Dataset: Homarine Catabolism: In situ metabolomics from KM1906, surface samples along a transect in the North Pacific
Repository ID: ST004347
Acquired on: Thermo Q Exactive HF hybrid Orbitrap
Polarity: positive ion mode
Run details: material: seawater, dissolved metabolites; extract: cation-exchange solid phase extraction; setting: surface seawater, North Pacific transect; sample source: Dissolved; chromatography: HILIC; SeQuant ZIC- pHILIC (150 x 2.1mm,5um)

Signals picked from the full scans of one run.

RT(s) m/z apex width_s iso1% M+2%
606 114.067 1.6e4 36 - -
607 224.113 2.5e4 22 - -
607 124.051 1.9e4 9 - -
607 243.109 1.8e4 18 - -
607 221.050 1.6e4 9 - -
607 230.065 1.5e4 28 - -
608 186.953 4.4e4 270 - -
608 257.037 3.6e4 11 - -
608 343.154 1.5e4 9 - -
611 154.050 4.6e4 14 - -
611 174.998 2.0e4 17 - -
612 205.069 4.6e4 19 - -
612 130.967 3.3e4 99 - -
612 319.930 2.0e4 30 - -
612 186.186 1.8e4 48 - -
612 152.128 1.8e4 34 - -
612 222.950 1.7e4 12 - -
612 132.965 1.7e4 50 - -
612 147.081 1.6e4 32 - -
612 277.987 1.5e4 10 - -
613 60.058 5.1e4 145 - -
613 297.974 2.6e4 18 - -
613 366.109 1.7e4 15 - -
613 219.936 1.6e4 9 - -
613 136.062 1.6e4 14 - -
614 276.995 2.4e4 22 - -
614 393.054 2.0e4 13 - -
614 315.984 2.0e4 16 - -
614 227.563 1.8e4 54 - -
614 157.170 1.8e4 11 - -
615 291.965 1.9e4 16 - -
615 314.886 1.7e4 11 - -
616 291.069 2.6e4 60 - -
616 299.067 2.1e4 13 - -
616 196.080 1.9e4 8 - -
616 318.896 1.7e4 39 - -
616 212.212 1.7e4 13 - -
616 211.097 1.6e4 10 - -
616 631.908 1.5e4 7 - -
616 195.077 5.5e4 16 - -
616 317.018 2.0e4 11 - -
616 202.180 1.9e4 17 - -
616 147.077 1.9e4 14 - -
616 259.170 1.7e4 17 - -
616 374.854 1.5e4 35 - -
617 162.076 4.1e4 17 - -
617 117.066 3.5e4 31 - -
617 160.982 2.4e4 19 - -
617 304.248 2.4e4 28 - -
617 390.965 1.7e4 29 - -
617 92.071 1.6e4 78 - -
618 159.077 3.3e4 22 - -
618 556.843 2.4e4 13 - -
618 360.324 1.9e4 17 - -
618 301.885 1.6e4 38 - -
618 457.881 1.5e4 6 - -
619 75.094 2.0e4 247 - -
619 141.984 1.9e4 29 - -
619 173.129 1.5e4 9 - -
621 120.085 1.6e4 12 - -
622 477.869 1.8e4 20 - -
623 134.081 4.4e4 21 - -
623 413.872 1.7e4 9 - -
623 121.966 1.7e4 20 - -
624 158.046 2.5e4 14 - -
624 367.072 1.8e4 12 - -
624 182.048 1.7e4 54 - -
624 89.060 1.6e4 7 - -
624 156.052 1.5e4 17 - -
625 159.065 1.6e4 15 - -
625 357.099 1.5e4 35 - -
626 384.359 2.1e4 25 - -
627 203.103 3.2e4 28 - -
627 151.097 2.0e4 38 - -
627 188.948 2.0e4 43 - -
627 120.973 1.7e4 13 - -
627 470.938 1.5e4 8 - -
628 174.113 1.8e4 38 - -
628 356.280 1.7e4 36 - -
628 173.129 1.7e4 9 - -
628 249.185 1.7e4 15 - -
628 165.068 1.5e4 9 - -
629 164.092 6.0e4 18 - -
629 147.040 2.7e4 16 - -
629 147.984 2.3e4 120 - -
629 199.046 2.0e4 9 - -
629 177.064 1.7e4 14 - -
629 128.082 1.6e4 12 - -
630 163.937 2.6e4 20 - -
630 183.040 1.7e4 7 - -
631 120.056 6.2e4 9 - -
631 176.128 4.2e4 15 - -
631 107.061 3.7e4 19 - -
631 97.051 3.3e4 13 - -
631 162.985 3.2e4 173 - -
631 144.081 2.4e4 25 - -
631 109.076 2.3e4 69 - -
631 234.134 2.1e4 45 - -
631 456.884 2.1e4 51 - -
631 140.144 1.9e4 17 - -
